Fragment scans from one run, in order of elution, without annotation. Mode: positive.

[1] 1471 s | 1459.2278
1160.0640 [638]
1174.1615 [309]
1234.0525 [1442]
1247.1316 [689]
1248.0699 [2539]
1262.2004 [479]
1320.9896 [632]
1322.0957 [2410]
1334.6345 [349]
1336.0306 [10000]
1350.8446 [372]
1351.6783 [872]
1352.3337 [2374]
1410.1389 [2539]
1424.0961 [3389]
1425.1797 [505]
1426.1603 [907]
1442.1130 [1003]

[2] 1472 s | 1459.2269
1161.9418 [839]
1176.0137 [635]
1235.8508 [1000]
1249.2269 [1014]
1249.9688 [2119]
1322.9148 [613]
1323.9702 [3071]
1337.1542 [2771]
1338.0116 [10000]
1353.0940 [710]
1353.9856 [2988]
1411.3428 [800]
1412.0486 [2937]
1425.4153 [1021]
1426.1005 [2759]
1427.4576 [570]
1428.0934 [949]
1443.9775 [828]

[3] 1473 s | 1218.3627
266.9830 [1140]
281.0693 [3132]
324.9934 [1289]
341.1316 [3550]
342.0504 [1558]
355.1122 [10000]
356.1297 [3743]
371.1571 [5425]
372.1334 [2578]
429.1848 [5220]
430.2603 [2810]
445.1372 [6582]
446.1522 [4834]
503.1207 [2399]
504.1249 [1110]
519.1392 [2954]
1131.1602 [1039]
1182.0157 [1283]

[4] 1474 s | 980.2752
147.0656 [2974]
149.0448 [4983]
207.0323 [2502]
221.0842 [8408]
225.0429 [3330]
239.0948 [1639]
266.9988 [1929]
281.0510 [10000]
285.0095 [1885]
299.0617 [3994]
326.9659 [1407]
341.0175 [9048]
344.9763 [911]
355.0700 [7427]
359.0284 [3774]
400.9843 [1635]
415.0367 [3718]
429.0881 [1825]

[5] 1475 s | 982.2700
266.9738 [1100]
281.0350 [8120]
282.0192 [2986]
283.0036 [2861]
298.9955 [1065]
341.0133 [3838]
341.9800 [1687]
342.9972 [1440]
355.0465 [4883]
356.0607 [2390]
357.0150 [2098]
429.0757 [10000]
430.0757 [6235]
431.0546 [5601]
503.0621 [6831]
504.0578 [5659]
505.0531 [5913]
965.1946 [1276]

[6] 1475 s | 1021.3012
371.9261 [4608]
613.5176 [7172]
719.6782 [8632]
721.7557 [5128]
768.3989 [4275]
838.7670 [4787]
859.0445 [4139]
888.8452 [4659]
953.8799 [3338]
960.6815 [10000]
962.9594 [3133]
978.6306 [4265]
982.6130 [5256]
985.3095 [5902]
987.9969 [3081]
997.5142 [3402]
1002.7575 [9462]
1003.7133 [8484]

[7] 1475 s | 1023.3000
354.7883 [2966]
388.1511 [5330]
493.7020 [6043]
503.1063 [1335]
740.3915 [2498]
742.8271 [5430]
818.4330 [8768]
839.7199 [6308]
880.6132 [10000]
887.4363 [2620]
963.7679 [3558]
964.6125 [7550]
979.5085 [6882]
987.6300 [3796]
997.5182 [4477]
1005.5136 [9835]
1007.2601 [3644]
1012.4913 [8830]

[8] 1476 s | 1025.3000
535.8340 [3073]
668.9733 [5155]
681.5546 [7424]
768.5505 [3620]
829.7597 [1887]
882.4605 [1863]
910.0399 [2373]
936.7804 [4543]
965.0537 [2560]
966.9357 [4409]
967.7543 [2682]
977.4996 [2345]
981.8806 [6683]
982.5634 [3106]
985.4676 [1858]
989.0830 [10000]
995.7668 [5694]
996.6691 [1770]

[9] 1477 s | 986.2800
280.9938 [5078]
282.0117 [3890]
283.0320 [7097]
283.9793 [3298]
342.9906 [3228]
356.0305 [2923]
357.0405 [4563]
358.0385 [2889]
429.0193 [2919]
430.0653 [4468]
431.0486 [10000]
432.0292 [7801]
433.0096 [5152]
504.0839 [2681]
505.0845 [6931]
506.0814 [7371]
507.0730 [5948]
508.0350 [2778]

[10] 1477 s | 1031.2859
598.3578 [478]
686.7887 [690]
692.4186 [585]
722.5993 [557]
724.6475 [841]
745.8510 [616]
750.6837 [527]
937.7299 [497]
972.7639 [534]
973.7327 [445]
983.8451 [2510]
994.2850 [1077]
995.9684 [924]
997.5079 [526]
999.8289 [10000]
1013.7828 [933]
1015.9661 [1532]
1023.8079 [791]

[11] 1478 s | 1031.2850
588.7047 [3660]
741.3550 [3348]
844.7924 [4139]
851.4423 [4189]
913.5436 [5234]
918.7372 [4063]
942.8784 [3665]
970.8749 [3696]
971.6515 [3876]
986.0246 [7035]
989.3387 [6819]
995.6461 [5375]
996.6105 [5169]
999.9827 [4989]
1001.0438 [4730]
1012.8217 [10000]
1013.6526 [6563]
1015.0173 [4146]

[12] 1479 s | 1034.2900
723.5728 [368]
949.4666 [396]
966.7641 [666]
973.4807 [763]
974.6487 [1150]
975.5970 [395]
976.6423 [500]
979.8037 [337]
984.8940 [3059]
985.8721 [707]
988.9072 [784]
998.6773 [398]
1000.1882 [1527]
1000.8224 [10000]
1001.8990 [5479]
1015.7869 [1819]
1016.9604 [4229]
1017.7645 [923]

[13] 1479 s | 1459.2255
1160.9517 [823]
1235.0530 [1371]
1248.2448 [575]
1249.0448 [2739]
1262.3021 [1087]
1263.0906 [2183]
1323.0862 [2239]
1334.9960 [584]
1336.1813 [2759]
1337.0770 [10000]
1352.1160 [837]
1353.0701 [2297]
1410.4644 [807]
1411.1439 [1815]
1424.4370 [1355]
1425.2113 [4888]
1427.2050 [659]
1443.0438 [1465]

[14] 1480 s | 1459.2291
1159.9431 [496]
1174.0573 [543]
1233.9515 [541]
1247.2883 [1105]
1248.0137 [1835]
1261.5212 [795]
1262.1324 [1131]
1321.9006 [1494]
1335.8619 [10000]
1350.6666 [323]
1351.8573 [2096]
1370.8124 [257]
1409.2002 [381]
1409.9449 [1268]
1423.9077 [4229]
1425.9399 [747]
1441.3075 [456]
1442.0334 [598]

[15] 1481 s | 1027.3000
426.0248 [2397]
431.1442 [2415]
616.3715 [2624]
683.6882 [2781]
805.9013 [4157]
939.0032 [5395]
967.0594 [2265]
968.8105 [3207]
978.3101 [3462]
983.6201 [3896]
990.6255 [2890]
991.7048 [3570]
993.9356 [2900]
995.2014 [2805]
997.7533 [10000]
998.4501 [2745]
1009.1785 [7864]
1012.5107 [2402]

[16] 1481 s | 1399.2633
1101.1533 [1052]
1115.2449 [424]
1175.1052 [1003]
1188.3069 [859]
1189.1144 [2576]
1203.2095 [355]
1262.0271 [531]
1263.0753 [1343]
1275.1367 [542]
1276.9877 [10000]
1292.5116 [1039]
1293.1505 [2051]
1350.3259 [443]
1351.2389 [1752]
1364.6267 [427]
1365.2937 [1442]
1367.0679 [800]
1383.3281 [676]

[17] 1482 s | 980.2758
147.0656 [3164]
149.0447 [5005]
207.0322 [2373]
221.0842 [8853]
225.0429 [3232]
239.0948 [1432]
266.9989 [1810]
281.0509 [10000]
285.0096 [1857]
299.0616 [3865]
326.9658 [1422]
341.0175 [9453]
344.9767 [914]
355.0699 [7363]
359.0283 [4170]
400.9846 [1588]
415.0367 [3796]
429.0882 [2090]

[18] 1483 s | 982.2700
248.9117 [1025]
267.0171 [1504]
281.0259 [7886]
282.0278 [3596]
283.0035 [3386]
341.0437 [3669]
342.0771 [1437]
343.1213 [1606]
355.0257 [5122]
356.0151 [2793]
357.1461 [2898]
429.0507 [10000]
430.0800 [5889]
431.0511 [6416]
503.0416 [7007]
504.1093 [5830]
505.2206 [7598]
965.2185 [1469]

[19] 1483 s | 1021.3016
310.2596 [1887]
407.8923 [3122]
719.8682 [3477]
735.8694 [1798]
839.8192 [2073]
851.1118 [1407]
886.7756 [3199]
932.9579 [1329]
952.9835 [5611]
961.5081 [10000]
971.9780 [3417]
974.4680 [5189]
998.5447 [1833]
1003.0939 [6564]
1004.6157 [2906]
1005.8041 [2425]
1009.5609 [3276]
1014.6566 [3108]

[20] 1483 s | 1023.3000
503.2917 [8242]
563.4452 [6084]
646.7828 [10000]
665.9676 [7453]
784.8187 [3384]
831.6996 [5250]
849.7291 [6711]
865.7916 [3834]
871.7748 [5784]
937.9589 [5742]
962.8024 [4253]
964.9682 [5079]
982.6386 [7432]
984.5396 [6026]
986.1287 [6811]
999.0372 [8168]
1004.8788 [9679]
1005.7185 [4795]

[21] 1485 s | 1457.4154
341.0765 [1316]
342.0727 [692]
355.0854 [3306]
356.2269 [726]
357.1653 [974]
429.0767 [4331]
430.1024 [2551]
431.0823 [1068]
502.9664 [2822]
504.1237 [1412]
505.1411 [663]
1247.0887 [891]
1335.0182 [2827]
1392.7910 [916]
1407.0079 [1675]
1408.0996 [4043]
1409.1952 [10000]
1423.1497 [3860]

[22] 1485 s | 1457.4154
325.0421 [352]
341.0753 [692]
342.0926 [490]
355.0554 [2908]
355.9819 [1154]
414.9650 [438]
429.0995 [3418]
430.0246 [1619]
445.2410 [322]
503.1364 [2037]
504.0830 [1656]
577.0953 [386]
578.1077 [309]
1405.7808 [437]
1406.9486 [2291]
1408.1355 [10000]
1421.4292 [703]
1422.3463 [2053]

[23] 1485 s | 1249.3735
163.0600 [473]
207.0335 [349]
207.0689 [609]
223.0640 [571]
237.0792 [10000]
238.0791 [2040]
239.0760 [1094]
281.0500 [358]
311.0953 [517]
389.2292 [245]
507.6513 [258]
508.3435 [270]
561.8405 [260]
880.7753 [248]
1133.0007 [295]
1173.5118 [261]
1202.2084 [273]
1228.2748 [273]

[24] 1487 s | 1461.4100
355.1030 [327]
429.2134 [305]
430.1554 [299]
431.2020 [410]
432.1700 [210]
503.1364 [216]
1250.0267 [235]
1324.1233 [189]
1337.5208 [521]
1338.2805 [1013]
1354.0634 [286]
1395.9078 [328]
1411.6818 [1398]
1412.4501 [778]
1425.7487 [381]
1426.4858 [570]
1443.9474 [258]
1461.3889 [10000]

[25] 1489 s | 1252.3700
162.1250 [490]
237.0792 [10000]
238.0793 [2539]
239.0748 [2207]
272.7466 [527]
273.8247 [515]
311.0970 [779]
457.4041 [602]
597.3526 [558]
709.6083 [622]
788.1085 [641]
863.0269 [732]
1151.2363 [669]
1167.2709 [635]
1194.7404 [585]

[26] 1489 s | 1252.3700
979.2510 [185]
980.1673 [263]
981.1769 [478]
1043.1259 [111]
1057.1174 [207]
1128.8750 [135]
1130.0155 [236]
1131.2034 [481]
1201.2566 [320]
1202.4385 [2423]
1203.2704 [10000]
1218.4056 [367]
1219.1107 [1418]
1235.0234 [420]

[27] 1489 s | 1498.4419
871.6593 [8324]
1006.0386 [7030]
1248.0396 [3120]
1270.2395 [7419]
1312.1725 [4818]
1321.1804 [2533]
1321.9587 [7508]
1355.6979 [9873]
1364.5487 [3754]
1409.2955 [4114]
1410.0917 [7890]
1426.1910 [2486]
1428.4604 [6287]
1445.2574 [4331]
1450.7094 [3423]
1453.2148 [3738]
1454.7351 [3655]
1480.9390 [10000]

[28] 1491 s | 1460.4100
355.0933 [1009]
356.0664 [1646]
357.1044 [958]
429.0971 [1985]
431.0948 [1707]
503.2487 [1393]
1249.0753 [1582]
1263.2565 [1268]
1336.4999 [5171]
1337.3174 [8857]
1352.9449 [5996]
1353.7058 [870]
1393.7277 [1207]
1409.4954 [1786]
1410.5601 [7153]
1411.3262 [10000]
1425.0432 [5830]
1443.2004 [995]

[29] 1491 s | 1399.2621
1101.0851 [853]
1115.1001 [612]
1174.1154 [478]
1175.0933 [1016]
1187.2001 [432]
1188.9360 [4026]
1203.1654 [760]
1263.0792 [1368]
1275.1626 [615]
1276.4329 [5107]
1277.1486 [10000]
1292.1818 [831]
1293.0547 [3162]
1311.8954 [626]
1350.9900 [2668]
1365.1279 [1400]
1367.2479 [464]
1382.3778 [493]

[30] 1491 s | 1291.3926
267.0615 [788]
281.1220 [2037]
324.9165 [3010]
341.0681 [5801]
355.1162 [10000]
371.1306 [7812]
415.1357 [660]
429.1769 [7002]
445.1628 [9868]
502.4584 [754]
503.3137 [1151]
519.0665 [3083]
520.1778 [568]
577.2490 [550]
1117.2184 [547]
1274.2799 [570]
1275.1992 [1014]
1276.3040 [647]

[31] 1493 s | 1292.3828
281.0878 [2056]
324.9796 [2307]
340.9431 [2915]
342.0541 [2544]
355.0122 [10000]
356.0290 [4021]
371.1065 [5137]
372.1378 [2404]
429.0280 [6265]
430.0525 [3340]
431.0804 [1945]
445.0358 [6865]
446.0993 [2725]
446.9999 [3281]
503.1538 [1808]
519.1861 [1965]
1207.0563 [1630]
1278.0354 [1504]

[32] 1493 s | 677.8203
265.2816 [101]
280.1946 [135]
341.2940 [5723]
342.3573 [319]
375.4387 [266]
617.5731 [166]
618.8769 [186]
619.7560 [123]
620.4399 [157]
634.6826 [139]
642.8829 [10000]
643.7043 [221]
647.7510 [309]
659.6223 [3047]
660.8513 [3535]
661.5378 [3015]

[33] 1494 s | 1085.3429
237.0083 [10000]
238.1072 [3411]
239.1357 [2593]
281.1149 [682]
311.1621 [1285]
312.0910 [880]
355.0400 [706]
371.1331 [493]
373.0977 [630]
385.1970 [549]
429.2347 [701]
445.1962 [520]
446.1169 [725]
669.7949 [501]
757.2338 [498]
979.2750 [793]
1026.7573 [843]
1053.9156 [544]

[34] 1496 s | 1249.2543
952.8846 [211]
967.0551 [453]
979.2903 [330]
1040.4301 [596]
1041.1324 [1223]
1054.1267 [189]
1055.1367 [622]
1127.1298 [210]
1127.9597 [629]
1129.0306 [3818]
1142.4285 [524]
1143.2504 [1116]
1161.4651 [203]
1200.7612 [2122]
1201.4038 [2754]
1216.3364 [1956]
1217.0964 [10000]
1232.9292 [3613]

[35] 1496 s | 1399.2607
1099.3475 [469]
1100.1975 [1045]
1114.1959 [668]
1174.2311 [370]
1187.2178 [710]
1188.1185 [2810]
1262.2020 [622]
1275.2749 [2125]
1276.1714 [10000]
1277.3722 [280]
1291.9491 [2778]
1311.1240 [407]
1349.5824 [522]
1350.2676 [965]
1364.0179 [1472]
1366.1074 [392]
1380.9926 [332]
1382.1230 [561]

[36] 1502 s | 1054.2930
147.0656 [3230]
149.0448 [4412]
207.0323 [2465]
221.0840 [8491]
225.0429 [4001]
239.0944 [1898]
266.9982 [3066]
281.0506 [10000]
285.0096 [2340]
299.0613 [4651]
326.9658 [1414]
341.0175 [7705]
344.9724 [1243]
355.0700 [9858]
359.0276 [3591]
400.9839 [1764]
415.0370 [3105]
429.0876 [1146]

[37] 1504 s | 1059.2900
281.0451 [3825]
282.0242 [3626]
282.9915 [3499]
355.0281 [6799]
356.0648 [6635]
357.0374 [10000]
358.0380 [5261]
359.0273 [3034]
429.0288 [2403]
430.1140 [2367]
431.0697 [4470]
432.0515 [3323]
433.1301 [2491]
504.3188 [3337]
505.0663 [2576]
506.1182 [4221]
507.1006 [2603]
1042.2456 [4052]

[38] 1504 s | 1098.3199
478.5154 [2305]
729.7267 [2302]
998.9646 [810]
1037.8798 [2141]
1039.6100 [7116]
1062.7460 [6663]
1075.1523 [2541]
1075.9182 [10000]
1076.5515 [2533]
1080.9735 [1938]
1083.7184 [1837]
1085.5598 [3462]

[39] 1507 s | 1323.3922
149.0448 [356]
163.0593 [477]
207.0330 [277]
207.0672 [1027]
221.0850 [447]
223.0645 [736]
237.0789 [10000]
238.0798 [2008]
239.0769 [940]
311.0980 [375]
409.8750 [268]
513.8071 [260]
598.0086 [263]
620.7531 [268]
680.3278 [281]
1132.6139 [282]
1251.6945 [279]
1297.5538 [274]

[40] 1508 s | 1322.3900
311.0542 [124]
681.2086 [146]
755.1729 [162]
829.1717 [149]
903.2776 [150]
977.2973 [410]
1050.4824 [226]
1051.3359 [1068]
1259.0787 [144]
1271.3643 [166]
1272.7178 [4612]
1273.3754 [10000]

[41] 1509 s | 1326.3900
207.0315 [491]
207.0692 [583]
221.0977 [439]
223.0630 [687]
224.0641 [431]
237.0791 [10000]
238.0797 [3445]
239.0755 [2869]
261.9321 [445]
311.0992 [551]
385.8625 [362]
419.8609 [321]
460.0735 [438]
819.0536 [348]
949.3922 [372]
1144.1094 [421]
1225.3953 [428]
1299.2561 [365]

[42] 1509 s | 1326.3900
979.5997 [107]
980.4708 [111]
981.3620 [145]
1052.4279 [106]
1053.4965 [274]
1054.4017 [197]
1055.2969 [553]
1274.9677 [204]
1276.3772 [2546]
1277.2937 [10000]

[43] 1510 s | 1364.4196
670.0837 [3311]
691.4197 [4099]
986.6981 [3154]
1189.1948 [4292]
1192.3741 [3677]
1203.2216 [3972]
1277.1774 [7568]
1298.4766 [3469]
1302.7561 [6514]
1303.7107 [7305]
1304.9625 [5405]
1330.0087 [3127]
1331.0272 [3403]
1336.1403 [3574]
1337.1962 [3450]
1346.9965 [7959]
1347.6650 [10000]
1364.3992 [8154]

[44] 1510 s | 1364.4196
341.0947 [1424]
351.3932 [1705]
969.5698 [2694]
988.4313 [2492]
998.7183 [1171]
1030.9548 [2547]
1113.4459 [2796]
1188.2179 [2081]
1201.8284 [2181]
1273.7052 [1347]
1274.8086 [2368]
1276.3236 [6171]
1301.8158 [2329]
1328.0848 [2692]
1346.1169 [10000]
1347.0242 [4232]
1349.6051 [1312]
1357.5630 [3446]

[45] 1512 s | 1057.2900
267.0423 [1998]
281.0976 [3933]
281.9404 [2411]
282.9499 [1562]
355.1479 [10000]
356.1212 [5254]
357.0681 [5278]
357.9412 [3506]
429.1046 [3833]
430.1223 [4558]
432.0211 [1334]
503.3287 [1892]
504.2011 [4158]
505.1593 [2474]
506.1445 [1659]
580.1632 [1398]
1038.6882 [1705]
1039.6141 [1447]

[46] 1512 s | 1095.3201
265.8643 [983]
421.1993 [1427]
472.4167 [1360]
752.6625 [4363]
894.0767 [1040]
963.8144 [1981]
965.4766 [2620]
1054.1434 [1451]
1061.2307 [3293]
1062.7266 [701]
1066.9562 [2512]
1068.5431 [3748]
1070.5433 [1549]
1075.0254 [10000]
1077.8208 [3994]
1079.0111 [3752]
1079.8823 [7183]
1080.5680 [2495]

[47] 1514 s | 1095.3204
650.0046 [1266]
735.4624 [1250]
755.6960 [1490]
963.5699 [1649]
1011.7875 [1458]
1036.8000 [2803]
1047.8700 [2144]
1060.1094 [1946]
1065.3917 [2522]
1071.4653 [1392]
1072.5531 [1466]
1075.9791 [6143]
1076.8445 [10000]
1078.0675 [6182]
1078.8827 [8745]
1079.5374 [1609]
1088.6272 [1462]
1090.7109 [2878]

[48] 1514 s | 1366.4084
324.8680 [2881]
341.0404 [5513]
355.1079 [7705]
356.0619 [2159]
371.1130 [5503]
372.0633 [2312]
429.1222 [9087]
430.0712 [2920]
445.0775 [10000]
446.0839 [4561]
503.2107 [2693]
504.1368 [1863]
519.1483 [3218]
520.1003 [2015]
593.0223 [2661]
1278.8779 [2815]
1306.0011 [1963]
1349.8527 [2190]

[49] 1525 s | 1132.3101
266.9451 [1796]
281.0815 [3213]
283.0024 [2069]
341.0010 [3193]
341.9583 [2091]
342.9757 [2311]
355.0559 [6826]
356.0401 [6665]
357.0413 [7397]
358.0334 [2852]
429.0472 [7378]
430.0275 [7969]
431.0666 [10000]
432.0446 [3582]
433.0472 [2189]
504.0985 [2004]
505.0579 [2727]
1115.0688 [4456]

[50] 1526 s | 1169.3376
778.5962 [1242]
979.1658 [10000]
1123.4474 [2811]
1134.9884 [1974]
1137.7296 [8953]
1150.9248 [3515]
1161.6948 [5049]

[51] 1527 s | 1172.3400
546.6094 [10000]
871.7120 [9438]
872.6963 [5643]
873.3618 [3284]
1088.6979 [4580]
1111.1635 [4683]
1119.9562 [1902]
1142.3489 [3749]
1144.8972 [4302]
1154.7214 [4160]
1157.5886 [9237]
1170.4939 [941]

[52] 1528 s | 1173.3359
341.0970 [2191]
877.9159 [5854]
1042.8461 [1404]
1048.1027 [2253]
1114.5297 [3398]
1139.3474 [4644]
1144.6172 [2065]
1156.4492 [2438]
1160.6741 [10000]

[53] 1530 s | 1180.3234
317.0267 [3354]
760.0467 [3281]
804.0504 [10000]
816.7053 [6464]
879.1808 [6981]
929.9695 [4143]
947.4637 [3758]
1044.8801 [4077]
1121.3748 [7842]
1122.0836 [7557]
1122.7142 [4230]
1133.9647 [5507]
1137.3348 [4146]
1146.8092 [3966]
1147.9865 [4653]
1151.7369 [6721]
1163.6705 [8709]
1165.2190 [6273]

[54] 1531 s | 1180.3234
651.4121 [2154]
691.8043 [2268]
775.9946 [2933]
851.3679 [5728]
1048.6127 [4970]
1078.4639 [3132]
1120.5801 [3391]
1122.2090 [4470]
1123.3851 [3331]
1126.6416 [3543]
1132.7147 [3822]
1133.3986 [2225]
1136.8872 [5582]
1144.4659 [4854]
1147.1693 [5673]
1149.8076 [6231]
1161.7277 [7362]
1162.7150 [10000]

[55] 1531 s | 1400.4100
1054.3027 [136]
1055.3472 [209]
1127.3434 [169]
1128.4141 [295]
1129.3512 [482]
1350.0398 [1616]
1351.1835 [10000]

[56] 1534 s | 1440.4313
325.2024 [5483]
341.1015 [4321]
342.1223 [1426]
355.0445 [10000]
356.1105 [2705]
371.1463 [9961]
372.1918 [1895]
414.9341 [1742]
429.1925 [7852]
430.1541 [4309]
445.0742 [8838]
446.0414 [3850]
1159.0540 [1675]
1278.7479 [1619]
1353.0648 [7007]
1381.6127 [1694]
1383.7833 [1405]
1423.1005 [1954]

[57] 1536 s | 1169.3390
395.2720 [2139]
974.6633 [3953]
987.5611 [3533]
1065.5309 [873]
1107.4594 [5566]
1112.4758 [1328]
1113.7830 [2484]
1114.7942 [2564]
1115.5063 [2190]
1116.4640 [2004]
1132.9050 [759]
1135.3718 [10000]
1141.5586 [8289]
1149.8014 [4732]
1151.9371 [4964]
1158.7997 [1632]
1167.2108 [3220]

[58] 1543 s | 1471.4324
133.0481 [162]
149.0443 [477]
163.0603 [464]
207.0309 [309]
207.0687 [1370]
221.0854 [216]
223.0636 [1078]
225.0414 [245]
237.0791 [10000]
238.0793 [1974]
239.0746 [641]
281.0510 [507]
311.0986 [435]
555.0536 [158]
559.9580 [211]
692.3078 [178]
818.6996 [173]
955.3811 [194]

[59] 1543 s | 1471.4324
149.0447 [390]
163.0599 [447]
205.0518 [135]
207.0324 [317]
207.0687 [1221]
208.0670 [158]
221.0842 [431]
223.0633 [1097]
224.0640 [156]
225.0430 [333]
237.0791 [10000]
238.0798 [1832]
281.0516 [336]
299.0614 [120]
311.0980 [475]
312.0995 [207]
355.0710 [130]
359.0334 [129]

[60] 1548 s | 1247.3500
583.4466 [2113]
1159.3428 [4520]
1187.6919 [4112]
1188.6412 [5343]
1190.7920 [3544]
1205.3173 [1636]
1212.1879 [10000]
1214.5159 [1931]
1217.0466 [8650]

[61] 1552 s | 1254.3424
487.4110 [1163]
645.5986 [959]
710.4585 [1042]
766.6775 [1797]
818.4438 [2142]
1009.0399 [2066]
1036.7152 [10000]
1037.8544 [1811]
1196.8258 [948]
1202.6912 [854]
1207.8597 [1324]
1210.9337 [1135]
1213.7311 [997]
1214.6265 [1263]
1215.6045 [817]
1222.8151 [1232]
1223.8605 [921]
1225.1465 [895]

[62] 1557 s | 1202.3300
249.0168 [290]
265.0502 [612]
266.9948 [627]
280.9975 [3831]
295.1980 [371]
299.0587 [660]
324.9258 [1075]
327.1190 [465]
341.0259 [2971]
355.0142 [6572]
369.1255 [292]
414.9681 [540]
429.0387 [10000]
503.0646 [5103]
577.0993 [485]
1183.8156 [822]
1184.5787 [643]
1185.2866 [1104]

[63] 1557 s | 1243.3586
840.6699 [1375]
881.7927 [792]
1127.8209 [983]
1148.0228 [911]
1159.1104 [1100]
1167.1405 [720]
1184.0652 [3413]
1184.7395 [858]
1186.8317 [1471]
1188.5686 [958]
1208.9706 [977]
1212.0636 [1472]
1218.3302 [1450]
1223.7119 [1022]
1226.0682 [10000]
1226.9620 [8945]
1227.8076 [1421]
1241.3612 [625]

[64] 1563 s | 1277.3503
147.0656 [3645]
149.0448 [7559]
207.0320 [3689]
221.0841 [9927]
225.0424 [4614]
239.0946 [2043]
266.9994 [2642]
281.0508 [10000]
282.0509 [2223]
285.0092 [3079]
299.0620 [4583]
341.0171 [7051]
343.0156 [1816]
355.0700 [6118]
356.0703 [2262]
357.0672 [1859]
359.0288 [2910]
415.0378 [2041]

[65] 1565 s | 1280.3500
280.9975 [4561]
282.0282 [3286]
283.0899 [3110]
341.0420 [3904]
342.9781 [2712]
355.0193 [10000]
356.0153 [7002]
357.0241 [8535]
429.0233 [8403]
430.0589 [6606]
431.0623 [8638]
432.1592 [3425]
503.0250 [3518]
504.0419 [4441]
505.0552 [5312]
506.0803 [2344]
1262.5299 [2498]
1263.3728 [2822]

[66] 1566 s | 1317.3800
974.7808 [6378]
1226.9972 [2239]
1257.5723 [8108]
1262.0297 [6887]
1263.1222 [5451]
1269.0570 [10000]
1279.2791 [6845]
1283.6953 [3381]
1299.3317 [4290]
1299.9669 [8417]
1306.2753 [3029]

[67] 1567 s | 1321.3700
280.8724 [2571]
1037.2850 [2209]
1198.2080 [10000]
1263.8939 [1807]
1264.7963 [4458]
1267.6080 [4390]
1273.4883 [770]
1274.3842 [1970]
1279.6422 [4024]
1285.0455 [4002]
1303.1520 [8622]
1310.4923 [5649]
1313.3534 [1374]

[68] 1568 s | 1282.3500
281.1229 [199]
283.0186 [249]
343.0269 [222]
355.1296 [436]
356.0690 [594]
357.1437 [689]
358.0802 [398]
359.1268 [187]
429.1019 [406]
430.1111 [367]
431.0767 [782]
432.0518 [484]
433.0946 [360]
504.2194 [218]
505.1713 [320]
506.1226 [351]
1265.2684 [281]
1282.3438 [10000]

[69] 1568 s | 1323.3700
324.8018 [901]
1063.3820 [1151]
1064.8477 [2056]
1235.1045 [6524]
1263.2311 [3138]
1268.9878 [4333]
1274.5110 [6979]
1278.5824 [2962]
1281.4138 [8691]
1282.3977 [1020]
1286.8967 [2103]
1302.4807 [5856]
1303.9702 [10000]
1304.9562 [4268]
1309.3293 [1128]

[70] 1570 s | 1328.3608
1105.8094 [3464]
1111.2820 [4980]
1201.1990 [3298]
1239.7051 [5780]
1240.7334 [10000]
1268.3555 [4220]
1269.0396 [8642]
1270.0005 [5740]
1270.8657 [7833]
1275.5892 [3397]
1278.8505 [2937]
1284.3885 [8032]
1287.9452 [5319]
1293.5018 [3998]
1297.0730 [3460]
1303.9016 [3767]
1310.6344 [4980]
1311.5703 [8072]

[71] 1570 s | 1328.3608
1083.5034 [3123]
1085.0792 [3399]
1124.1470 [2461]
1240.0077 [7016]
1267.5851 [6050]
1269.0249 [5231]
1270.2134 [5931]
1276.9310 [2356]
1278.8666 [3104]
1281.0983 [4891]
1284.4788 [5556]
1296.8428 [4924]
1298.2775 [3055]
1302.5710 [4889]
1309.8943 [10000]
1310.9867 [2535]
1316.1530 [2741]
1320.1479 [3247]

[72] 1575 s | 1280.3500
281.0580 [4514]
282.1720 [2264]
283.0017 [2380]
341.0905 [2769]
343.1288 [2461]
355.0878 [10000]
356.0247 [4883]
357.0958 [9546]
429.0975 [5562]
430.1484 [6846]
431.1088 [6274]
432.1329 [3176]
503.0540 [3464]
504.1264 [3496]
505.0738 [5693]
506.1982 [1843]
1262.2925 [1720]
1263.1171 [3438]

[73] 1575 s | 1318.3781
1244.2498 [6980]
1264.9513 [1162]
1270.9062 [7193]
1271.6085 [8827]
1272.4867 [2350]
1276.3278 [4325]
1277.6062 [10000]
1278.5559 [1150]
1279.4996 [8726]
1281.5084 [8863]
1284.5167 [3883]
1290.5790 [3726]
1298.9313 [2204]
1300.0978 [6142]
1301.9017 [3137]
1313.4515 [3599]

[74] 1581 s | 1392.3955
640.6542 [1316]
941.2128 [7369]
1057.8622 [1504]
1221.7952 [8467]
1341.0326 [3216]
1349.3013 [3854]
1350.7806 [8825]
1356.5165 [10000]
1367.3983 [2200]
1376.0465 [4637]
1376.8943 [4490]
1382.2960 [3972]
1383.6052 [2131]
1384.6567 [1451]

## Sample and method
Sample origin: Homo sapiens
Acquired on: LTQ Velos ETD
Run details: material: cerebrospinal fluid; method: LC-MS/MS lipidomics, positive mode; clinical group: reference population, no known metabolic disease
Title: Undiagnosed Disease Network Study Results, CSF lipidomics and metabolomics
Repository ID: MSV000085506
